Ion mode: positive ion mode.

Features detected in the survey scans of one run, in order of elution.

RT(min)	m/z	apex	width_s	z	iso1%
16.83	643.569	3.4e1	6	-	-
16.83	507.458	2.0e1	3	-	-
16.83	492.452	1.7e1	5	-	-
16.84	630.578	5.4e1	10	-	-
16.84	649.621	5.3e1	5	-	-
16.84	603.546	4.8e1	4	-	-
16.84	102.129	3.3e1	10	-	-
16.84	655.592	3.2e1	6	-	-
16.84	534.482	3.0e1	7	-	-
16.84	443.320	2.5e1	6	-	-
16.84	129.985	2.4e1	5	-	-
16.84	542.544	2.3e1	4	-	-
16.84	493.446	1.4e1	3	-	-
16.84	350.318	1.1e1	4	-	-
16.84	586.511	3.3e1	3	-	-
16.84	641.564	3.1e1	3	-	-
16.84	521.463	2.5e1	4	-	-
16.84	535.498	2.0e1	6	-	-
16.85	650.650	4.8e1	4	-	-
16.85	512.504	2.4e1	6	-	-
16.85	136.023	1.6e1	4	-	-
16.86	565.526	4.3e1	7	-	-
16.86	670.606	4.1e1	6	-	-
16.86	661.627	3.4e1	7	-	-
16.86	657.592	3.2e1	5	-	-
16.86	686.624	3.1e1	4	-	-
16.86	525.504	2.3e1	4	-	-
16.87	602.550	4.5e1	8	-	-
16.87	573.486	2.8e1	4	-	-
16.87	764.515	2.3e1	5	-	-
16.87	528.398	1.8e1	4	-	-
16.88	582.586	5.6e1	3	-	-
16.88	534.491	3.3e1	8	-	-
16.88	625.642	2.0e1	5	-	-
16.88	555.558	1.9e1	5	-	-
16.88	335.274	1.7e1	5	-	-
16.89	652.647	4.7e1	5	-	-
16.89	554.539	4.5e1	4	-	-
16.89	619.576	4.2e1	3	-	-
16.89	560.496	3.4e1	7	-	-
16.89	684.630	3.0e1	5	-	-
16.89	740.663	2.1e1	4	-	-
16.89	619.419	1.9e1	3	-	-
16.89	533.481	1.5e1	6	-	-
16.89	717.538	1.3e1	7	-	-
16.90	406.324	4.1e1	9	-	-
16.90	313.232	2.6e1	5	-	-
16.90	659.536	1.9e1	3	-	-
16.90	470.462	1.3e1	5	-	-
16.90	538.509	4.7e1	4	-	-
16.90	645.590	4.4e1	4	-	-
16.90	627.556	3.6e1	4	-	-
16.90	710.658	3.4e1	4	-	-
16.90	493.437	1.5e1	5	-	-
16.90	170.091	1.2e1	7	-	-
16.91	647.613	4.9e1	8	-	-
16.91	629.560	3.6e1	8	-	-
16.91	663.648	3.2e1	4	-	-
16.91	711.641	2.6e1	5	-	-
16.91	506.451	2.4e1	9	-	-
16.91	625.513	1.9e1	6	-	-
16.91	514.522	1.7e1	7	-	-
16.92	564.543	5.5e1	4	-	-
16.92	601.530	4.0e1	3	-	-
16.92	522.482	3.4e1	6	-	-
16.92	546.478	3.0e1	3	-	-
16.92	261.130	2.3e1	6	-	-
16.92	518.444	2.3e1	3	-	-
16.92	719.706	2.2e1	7	-	-
16.92	129.984	2.1e1	6	-	-
16.93	561.494	4.5e1	11	-	-
16.93	357.255	4.3e1	5	-	-
16.93	673.610	3.8e1	3	-	-
16.93	549.488	3.6e1	8	-	-
16.93	682.623	3.5e1	3	-	-
16.93	680.684	2.9e1	3	-	-
16.94	590.544	5.5e1	5	-	-
16.94	593.564	5.1e1	18	-	-
16.94	692.656	4.3e1	4	-	-
16.94	603.555	3.7e1	6	-	-
16.94	547.471	2.9e1	6	-	-
16.94	217.102	2.4e1	3	-	-
16.94	502.411	1.1e1	4	-	-
16.95	436.334	2.5e1	7	-	-
16.95	550.167	2.0e1	4	-	-
16.95	547.491	3.1e1	6	-	-
16.95	668.589	3.1e1	6	-	-
16.95	112.086	2.5e1	13	-	-
16.95	621.406	1.5e1	6	-	-
16.95	466.386	1.4e1	4	-	-
16.96	541.111	2.0e1	5	-	-
16.97	628.577	3.5e1	3	-	-
16.97	612.537	3.4e1	3	-	-
16.97	584.580	2.7e1	4	-	-
16.97	102.084	1.9e1	3	-	-
16.97	499.387	1.7e1	4	-	-
16.98	664.634	5.5e1	6	-	-
16.98	633.593	5.0e1	4	-	-
16.98	563.527	3.6e1	4	-	-
16.98	149.022	2.2e1	5	-	-
16.99	663.632	4.6e1	6	-	-
16.99	573.500	3.3e1	6	-	-
16.99	726.680	2.6e1	5	-	-
16.99	682.573	2.5e1	5	-	-
17.00	601.525	4.6e1	6	-	-
17.00	631.579	4.4e1	9	-	-
17.00	508.470	3.3e1	11	-	-
17.01	643.572	3.6e1	4	-	-
17.01	103.956	3.0e1	20	-	-
17.01	585.500	2.8e1	6	-	-
17.01	533.466	2.5e1	5	-	-
17.01	702.667	4.9e1	4	-	-
17.01	588.542	4.7e1	4	-	-
17.01	681.573	3.4e1	3	-	-
17.01	414.275	2.5e1	3	-	-
17.01	737.672	2.0e1	6	-	-
17.02	652.653	5.6e1	7	-	-
17.02	686.633	5.3e1	11	-	-
17.02	595.583	5.1e1	3	-	-
17.02	621.602	4.8e1	5	-	-
17.02	716.666	4.2e1	5	-	-
17.02	551.515	3.6e1	4	-	-
17.02	704.687	3.1e1	4	-	-
17.03	619.581	5.5e1	9	-	-
17.03	663.475	4.1e1	3	-	-
17.03	539.514	3.8e1	15	-	-
17.03	710.641	3.3e1	4	-	-
17.03	341.259	2.7e1	6	-	-
17.03	517.438	1.8e1	6	-	-
17.04	677.662	5.7e1	9	-	-
17.04	583.468	2.0e1	4	-	-
17.04	501.389	1.8e1	4	-	-
17.05	360.322	4.9e1	4	-	-
17.05	659.595	4.5e1	7	-	-
17.05	146.980	4.5e1	6	-	-
17.05	445.321	3.4e1	4	-	-
17.05	687.632	3.3e1	9	-	-
17.05	718.688	3.1e1	4	-	-
17.05	506.466	2.7e1	6	-	-
17.05	625.534	2.4e1	5	-	-
17.06	102.125	3.2e1	6	-	-
17.06	731.560	1.4e1	3	-	-
17.06	512.404	2.1e1	7	-	-
17.06	509.476	1.7e1	3	-	-
17.07	603.545	5.1e1	6	-	-
17.07	698.646	3.7e1	10	-	-
17.07	415.296	2.8e1	8	-	-
17.07	556.450	2.7e1	4	-	-
17.07	129.989	2.7e1	5	-	-
17.07	528.414	2.3e1	5	-	-
17.07	102.095	1.9e1	4	-	-
17.08	579.542	5.2e1	2	-	-
17.08	651.643	4.6e1	4	-	-
17.08	583.584	3.8e1	9	-	-
17.08	697.645	3.4e1	6	-	-
17.08	641.551	3.3e1	3	-	-
17.08	399.302	3.2e1	3	-	-
17.08	584.487	3.2e1	11	-	-
17.08	523.493	3.0e1	7	-	-
17.08	393.298	2.5e1	4	-	-
17.08	102.090	2.1e1	8	-	-
17.09	577.536	5.6e1	3	-	-
17.09	657.593	5.0e1	9	-	-
17.09	673.618	4.7e1	10	-	-
17.09	702.664	4.4e1	3	-	-
17.09	640.575	4.2e1	3	-	-
17.09	750.513	3.9e1	16	-	-
17.09	498.481	3.5e1	4	-	-
17.09	612.519	3.2e1	4	-	-
17.09	520.470	3.1e1	6	-	-
17.09	527.533	1.8e1	5	-	-
17.10	663.645	5.7e1	6	-	-
17.10	714.645	4.9e1	12	1	60
17.10	563.517	4.8e1	4	-	-
17.10	549.504	4.6e1	8	-	-
17.10	716.691	4.1e1	5	-	-
17.10	525.504	3.8e1	7	-	-
17.10	533.370	2.3e1	5	-	-
17.11	548.500	5.7e1	15	-	-
17.11	562.518	5.6e1	17	-	-
17.11	522.483	4.1e1	6	-	-
17.11	706.708	3.6e1	4	-	-
17.11	535.481	3.5e1	10	-	-
17.11	484.467	3.1e1	5	-	-
17.11	774.733	2.4e1	3	-	-
17.12	732.693	4.3e1	5	-	-
17.12	642.579	4.2e1	4	-	-
17.12	313.232	2.9e1	8	-	-
17.12	380.329	2.5e1	8	-	-
17.12	438.380	2.3e1	6	-	-
17.12	304.974	1.6e1	11	-	-
17.12	659.609	5.2e1	3	-	-
17.12	575.516	5.0e1	5	-	-
17.12	627.543	4.7e1	9	-	-
17.12	742.666	3.1e1	6	-	-
17.12	217.099	2.8e1	7	-	-
17.12	112.087	2.5e1	17	-	-
17.12	495.458	2.2e1	4	-	-
17.12	366.315	2.0e1	6	-	-
17.13	675.633	5.2e1	8	-	-
17.13	588.530	4.8e1	4	-	-
17.13	391.276	4.7e1	8	-	-
17.13	443.326	4.3e1	17	-	-
17.13	521.479	3.8e1	5	-	-
17.13	669.599	3.5e1	4	-	-
17.13	523.484	3.5e1	11	-	-
17.13	570.574	3.4e1	6	-	-
17.13	726.671	2.9e1	4	-	-
17.13	663.446	2.7e1	4	-	-
17.14	668.631	5.3e1	6	-	-
17.14	661.614	4.9e1	3	-	-
17.14	587.523	4.1e1	5	-	-
17.14	512.507	3.8e1	5	-	-
17.14	542.545	3.8e1	5	-	-
17.14	584.597	2.9e1	5	-	-
17.14	528.541	2.5e1	4	-	-
17.14	136.025	1.3e1	6	-	-
17.15	595.589	5.3e1	5	-	-
17.15	413.269	4.6e1	5	-	-
17.15	539.512	4.5e1	4	-	-
17.15	693.653	4.3e1	4	-	-
17.15	723.669	3.7e1	3	-	-
17.15	496.480	3.2e1	4	-	-
17.15	691.667	3.1e1	12	-	-
17.15	506.450	2.5e1	4	-	-
17.15	751.733	1.4e1	3	-	-
17.16	560.496	5.5e1	4	-	-
17.16	445.323	3.7e1	3	-	-
17.16	466.416	2.1e1	4	-	-
17.17	684.610	3.9e1	11	-	-
17.17	717.688	2.5e1	4	-	-
17.17	690.678	5.0e1	5	-	-
17.17	736.683	4.7e1	5	-	-
17.17	357.262	3.9e1	4	-	-
17.17	421.342	2.9e1	5	-	-
17.17	545.458	2.8e1	7	-	-
17.17	129.989	2.3e1	8	-	-
17.17	731.719	2.1e1	5	-	-
17.18	401.289	4.6e1	5	-	-
17.18	441.288	4.1e1	8	-	-
17.18	572.501	3.9e1	12	-	-
17.18	519.459	3.2e1	6	-	-
17.19	540.535	5.8e1	18	-	-
17.19	561.494	4.5e1	13	-	-
17.19	406.326	3.8e1	17	-	-
17.19	570.586	3.1e1	7	-	-
17.20	550.525	5.7e1	4	-	-
17.20	708.492	3.9e1	6	-	-
17.20	528.417	2.9e1	5	-	-
17.20	513.400	1.9e1	6	-	-
17.21	419.305	5.7e1	4	-	-
17.21	643.572	5.7e1	10	-	-
17.21	702.669	5.3e1	5	-	-
17.21	670.607	4.9e1	14	-	-
17.21	551.523	4.9e1	5	-	-
17.21	671.607	4.4e1	12	-	-
17.21	146.983	3.9e1	12	-	-
17.21	569.566	3.1e1	13	-	-
17.21	528.531	2.7e1	6	-	-
17.21	705.497	2.5e1	4	-	-
17.22	668.623	5.4e1	4	-	-
17.22	589.537	4.8e1	4	-	-
17.22	657.584	4.6e1	10	-	-
17.22	746.698	4.0e1	3	-	-
17.22	571.476	3.8e1	8	-	-
17.22	533.477	3.3e1	9	-	-
17.23	601.524	4.9e1	4	-	-
17.23	694.673	4.6e1	6	-	-
17.23	673.626	4.5e1	6	-	-
17.23	559.483	3.6e1	13	-	-
17.23	408.366	2.6e1	6	-	-
17.23	498.494	2.0e1	3	-	-
17.23	486.494	1.9e1	7	-	-
17.23	479.435	1.4e1	4	-	-
17.23	588.536	5.6e1	11	-	-
17.23	601.532	5.4e1	12	-	-
17.23	507.459	3.3e1	3	-	-
17.23	509.474	2.8e1	8	-	-
17.23	380.335	2.3e1	5	-	-
17.23	770.725	2.1e1	7	-	-
17.23	489.326	2.0e1	4	-	-
17.23	470.454	1.8e1	4	-	-
17.24	565.535	5.6e1	8	-	-
17.24	574.524	5.1e1	7	-	-
17.24	686.634	4.9e1	9	-	-
17.24	670.614	4.3e1	6	-	-
17.24	653.641	4.3e1	4	-	-
17.24	441.296	4.1e1	7	1	35
17.24	687.640	4.0e1	7	-	-
17.24	626.623	3.9e1	3	-	-
17.24	102.127	3.6e1	8	-	-
17.24	525.510	3.0e1	5	-	-
17.24	500.500	2.0e1	4	-	-
17.24	341.265	1.9e1	5	-	-
17.24	512.395	1.9e1	8	-	-
17.24	503.431	1.6e1	4	-	-
17.24	585.602	1.3e1	3	-	-
17.26	577.535	5.8e1	19	-	-
17.26	642.574	5.4e1	24	-	-
17.26	718.688	4.0e1	6	-	-
17.26	539.523	3.8e1	6	-	-
17.26	339.346	3.8e1	6	-	-
17.26	611.623	3.1e1	6	-	-
17.26	558.495	2.9e1	4	-	-
17.26	336.305	2.0e1	10	-	-
17.27	587.518	3.9e1	3	-	-
17.27	575.399	3.3e1	3	-	-
17.27	557.455	2.3e1	6	-	-
17.27	265.961	2.2e1	9	-	-
17.27	741.641	1.8e1	4	-	-
17.28	565.540	5.1e1	9	-	-
17.28	487.358	3.7e1	4	-	-
17.28	545.462	2.8e1	6	-	-
17.28	529.431	2.2e1	3	-	-
17.28	514.520	1.9e1	6	-	-
17.28	102.131	1.7e1	3	-	-
17.28	591.548	5.4e1	13	-	-
17.28	537.499	3.9e1	6	-	-
17.29	599.513	4.7e1	9	-	-
17.29	615.540	4.6e1	2	-	-
17.29	535.485	4.4e1	12	-	-
17.29	584.593	3.7e1	3	-	-
17.29	612.520	2.7e1	5	-	-
17.30	665.645	5.0e1	16	-	-
17.30	567.552	4.6e1	5	-	-
17.30	749.531	3.6e1	4	-	-
17.30	570.588	3.0e1	7	-	-
17.30	261.130	1.8e1	6	-	-
17.31	561.505	4.6e1	9	-	-
17.31	586.522	3.8e1	8	-	-
17.31	572.498	3.7e1	3	-	-
17.31	543.430	2.1e1	5	-	-
17.32	508.470	3.4e1	3	-	-
17.32	512.513	3.3e1	7	-	-
17.32	495.461	1.9e1	5	-	-
17.32	527.540	1.8e1	7	-	-
17.32	147.933	1.4e1	4	-	-
17.32	407.330	1.2e1	4	-	-
17.33	554.546	5.3e1	4	-	-
17.33	844.634	3.5e1	5	1	80
17.34	633.599	5.6e1	7	-	-
17.34	680.650	4.8e1	4	-	-
17.34	642.588	4.0e1	5	-	-
17.34	546.476	3.6e1	5	-	-
17.34	440.369	1.6e1	6	-	-
17.34	645.576	5.5e1	5	-	-
17.34	510.485	4.3e1	8	-	-
17.34	339.341	3.8e1	5	-	-
17.34	613.516	3.2e1	5	-	-
17.34	745.565	2.2e1	6	-	-
17.34	619.420	2.0e1	4	-	-
17.35	673.610	5.4e1	10	-	-
17.35	526.523	4.2e1	5	-	-
17.35	586.514	4.0e1	6	-	-
17.35	587.523	3.6e1	3	-	-
17.35	413.267	3.6e1	5	-	-
17.35	399.308	3.5e1	8	-	-
17.35	102.125	3.4e1	6	-	-
17.35	491.416	2.2e1	4	-	-
17.35	102.092	2.0e1	5	-	-
17.35	541.544	1.8e1	4	-	-
17.36	357.260	4.8e1	9	-	-
17.36	643.576	4.7e1	7	-	-
17.36	443.332	4.5e1	6	-	-
17.36	560.498	4.4e1	7	-	-
17.36	556.556	3.3e1	4	-	-
17.36	528.534	2.6e1	9	-	-
17.36	621.418	2.3e1	5	-	-
17.37	659.593	5.6e1	7	-	-
17.37	551.526	4.5e1	6	-	-
17.37	732.694	4.3e1	5	-	-
17.37	217.103	2.9e1	4	-	-
17.37	687.656	2.7e1	2	-	-
17.37	394.346	1.7e1	4	-	-
17.38	645.596	5.6e1	3	-	-
17.38	663.643	5.4e1	8	-	-
17.38	567.559	5.0e1	4	-	-
17.38	522.490	4.8e1	7	-	-
17.38	508.476	2.8e1	3	-	-
17.38	727.653	2.7e1	4	-	-
17.39	661.621	5.8e1	4	-	-
17.39	656.597	3.7e1	3	-	-
17.39	503.422	1.9e1	6	-	-
17.39	480.440	1.6e1	4	-	-
17.39	588.526	5.5e1	6	-	-
17.39	589.520	5.0e1	2	-	-
17.39	614.549	4.6e1	6	-	-
17.39	611.623	3.4e1	8	-	-
17.39	385.287	3.0e1	6	-	-
17.39	735.643	2.4e1	5	-	-
17.39	492.451	2.3e1	8	-	-
17.40	690.649	5.7e1	8	-	-
17.40	628.560	5.6e1	6	-	-
17.40	401.283	4.3e1	10	-	-
17.40	701.648	3.4e1	7	-	-
17.40	313.233	3.0e1	19	-	-
17.40	766.513	3.0e1	4	-	-
17.40	507.457	2.7e1	15	-	-
17.40	575.381	2.5e1	4	-	-
17.41	548.500	5.2e1	4	-	-
